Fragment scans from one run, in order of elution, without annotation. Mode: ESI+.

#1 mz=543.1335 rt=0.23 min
(114.894;2)
(163.977;2)
(180.903;2)
(185.959;3)
(201.933;41)
(203.932;3)
(212.850;2)
(243.942;2)
(363.985;13)
(365.106;100)
(366.110;12)
(541.179;4)
(543.133;88)

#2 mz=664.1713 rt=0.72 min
(159.059;2)
(175.051;2)
(177.033;12)
(184.096;4)
(231.042;6)
(254.062;4)
(259.110;8)
(261.127;5)
(288.066;3)
(293.099;23)
(294.102;4)
(306.075;3)
(325.101;3)
(335.084;5)
(357.089;4)
(359.107;3)
(419.142;2)
(437.152;72)
(438.155;15)
(439.150;7)
(464.127;2)
(491.165;6)
(492.168;2)
(503.166;4)
(535.130;11)
(536.131;3)
(548.186;8)
(549.185;2)
(566.195;100)
(567.198;29)
(568.194;10)
(569.200;2)
(589.141;6)
(622.028;7)
(646.159;2)
(664.172;30)

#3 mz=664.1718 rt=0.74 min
(142.085;2)
(159.057;2)
(175.054;2)
(177.032;12)
(183.041;2)
(184.096;6)
(231.043;7)
(254.064;4)
(259.111;7)
(261.128;6)
(288.065;3)
(293.098;24)
(294.101;3)
(295.096;2)
(306.075;4)
(325.099;3)
(335.084;4)
(357.089;3)
(359.104;3)
(419.144;3)
(437.153;71)
(438.154;15)
(439.150;7)
(491.162;6)
(503.159;4)
(535.128;12)
(536.132;2)
(548.186;8)
(549.187;3)
(566.195;100)
(567.198;27)
(568.193;13)
(569.198;2)
(589.142;5)
(622.030;5)
(664.173;27)

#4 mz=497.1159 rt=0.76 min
(84.044;2)
(130.048;8)
(136.061;100)
(137.063;9)
(142.085;2)
(159.057;5)
(175.054;2)
(177.032;15)
(181.060;2)
(184.096;3)
(185.037;3)
(213.125;2)
(231.043;4)
(259.108;3)
(261.127;9)
(264.061;3)
(288.064;3)
(291.083;2)
(292.089;2)
(293.100;9)
(306.080;3)
(334.127;3)
(335.084;5)
(341.091;3)
(348.069;17)
(349.073;3)
(428.035;8)
(437.150;16)
(438.155;3)

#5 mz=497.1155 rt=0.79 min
(84.044;2)
(130.049;8)
(131.043;3)
(136.060;100)
(137.063;9)
(142.086;4)
(147.055;3)
(159.058;5)
(175.051;3)
(177.033;17)
(184.098;4)
(231.042;6)
(259.110;4)
(261.127;10)
(262.124;2)
(264.064;2)
(275.093;2)
(288.062;2)
(292.090;4)
(293.098;11)
(306.078;3)
(334.127;5)
(335.086;5)
(341.096;3)
(348.070;17)
(349.072;4)
(428.035;9)
(437.151;20)
(438.151;4)
(439.157;2)

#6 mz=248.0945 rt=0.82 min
(79.055;5)
(83.047;13)
(107.048;100)
(111.045;13)
(125.057;6)
(135.042;21)
(136.061;11)
(153.053;13)
(171.060;8)

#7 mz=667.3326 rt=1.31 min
(437.152;5)
(502.255;6)
(566.196;13)
(622.029;100)
(623.032;14)

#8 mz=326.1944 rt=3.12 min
(86.096;15)
(110.073;5)
(112.086;5)
(113.072;5)
(115.083;6)
(119.048;20)
(120.079;5)
(132.101;7)
(136.075;63)
(137.076;8)
(138.065;9)
(150.055;8)
(168.069;5)
(185.092;21)
(209.101;20)
(227.114;100)
(228.118;5)
(244.139;38)
(245.144;6)

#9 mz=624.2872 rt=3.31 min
(393.970;2)
(475.993;2)
(477.989;4)
(540.005;10)
(558.015;3)
(622.029;100)

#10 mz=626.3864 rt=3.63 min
(212.104;4)
(297.193;5)
(325.185;5)
(326.190;2)
(438.270;3)
(456.992;3)
(476.994;2)
(477.995;2)
(478.996;4)
(540.003;5)
(541.007;11)
(542.010;2)
(559.022;5)
(622.024;3)
(623.032;100)
(624.035;25)
(626.385;3)

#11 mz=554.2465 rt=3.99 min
(129.098;6)
(518.227;9)
(536.235;34)
(537.239;6)
(554.247;100)

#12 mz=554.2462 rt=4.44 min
(148.000;4)
(500.212;4)
(502.254;3)
(518.229;3)
(536.234;11)
(554.247;100)

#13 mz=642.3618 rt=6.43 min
(106.064;4)
(122.060;7)
(124.077;2)
(134.057;4)
(140.069;7)
(152.068;14)
(153.072;3)
(170.080;4)
(188.091;35)
(189.094;4)
(206.102;11)
(220.035;7)
(250.048;3)
(294.073;11)
(324.081;2)
(339.290;100)
(340.293;27)
(341.300;4)
(480.303;3)
(540.305;19)
(541.311;5)
(558.319;43)
(559.321;15)
(560.323;3)
(588.331;7)
(606.340;10)
(607.345;5)
(624.353;3)
(642.364;2)

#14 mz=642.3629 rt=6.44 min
(106.066;3)
(122.060;10)
(134.060;3)
(140.069;8)
(141.074;2)
(152.069;20)
(170.080;6)
(188.091;34)
(189.094;5)
(206.102;11)
(220.037;7)
(276.066;3)
(294.072;8)
(339.289;100)
(340.291;22)
(341.293;4)
(540.310;15)
(541.308;4)
(558.318;44)
(559.324;15)
(560.326;4)
(570.323;2)
(588.330;8)
(589.333;2)
(606.343;12)
(607.342;3)
(642.360;3)

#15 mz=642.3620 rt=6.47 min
(86.060;2)
(122.059;6)
(140.071;10)
(152.070;10)
(170.082;7)
(188.091;30)
(189.095;2)
(206.103;8)
(207.104;2)
(220.036;6)
(250.044;3)
(276.064;4)
(294.073;9)
(339.289;100)
(340.293;19)
(341.295;3)
(540.309;12)
(541.306;4)
(558.317;38)
(559.325;14)
(560.329;2)
(588.335;4)
(589.326;3)
(606.339;5)
(624.349;2)
(642.369;2)

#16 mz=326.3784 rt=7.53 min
(186.219;18)
(187.226;2)
(326.379;100)

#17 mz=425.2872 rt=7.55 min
(281.143;5)
(365.190;7)
(425.288;100)

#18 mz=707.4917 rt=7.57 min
(425.216;2)
(425.290;25)
(426.292;9)
(704.522;3)
(707.493;100)

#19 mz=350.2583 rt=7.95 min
(95.015;4)
(95.085;5)
(109.101;5)
(112.028;9)
(112.990;4)
(131.001;33)
(149.012;16)
(167.021;14)
(223.047;14)
(231.142;12)
(295.193;16)
(296.197;4)
(313.204;45)
(313.272;7)
(314.207;9)
(331.216;100)
(332.218;16)
(333.224;4)

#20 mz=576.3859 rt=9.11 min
(133.088;5)
(166.089;6)
(537.309;16)
(576.383;100)

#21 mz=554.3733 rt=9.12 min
(550.625;3)
(551.329;5)
(551.629;16)
(552.338;4)
(552.384;3)
(552.630;5)
(554.371;100)

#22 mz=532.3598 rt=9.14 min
(111.044;3)
(530.434;4)
(532.358;100)

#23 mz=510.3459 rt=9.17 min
(508.403;9)
(508.580;16)
(510.345;100)

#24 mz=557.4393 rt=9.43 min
(184.890;4)
(557.438;100)

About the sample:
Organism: Mus musculus
Instrument: impact
Method: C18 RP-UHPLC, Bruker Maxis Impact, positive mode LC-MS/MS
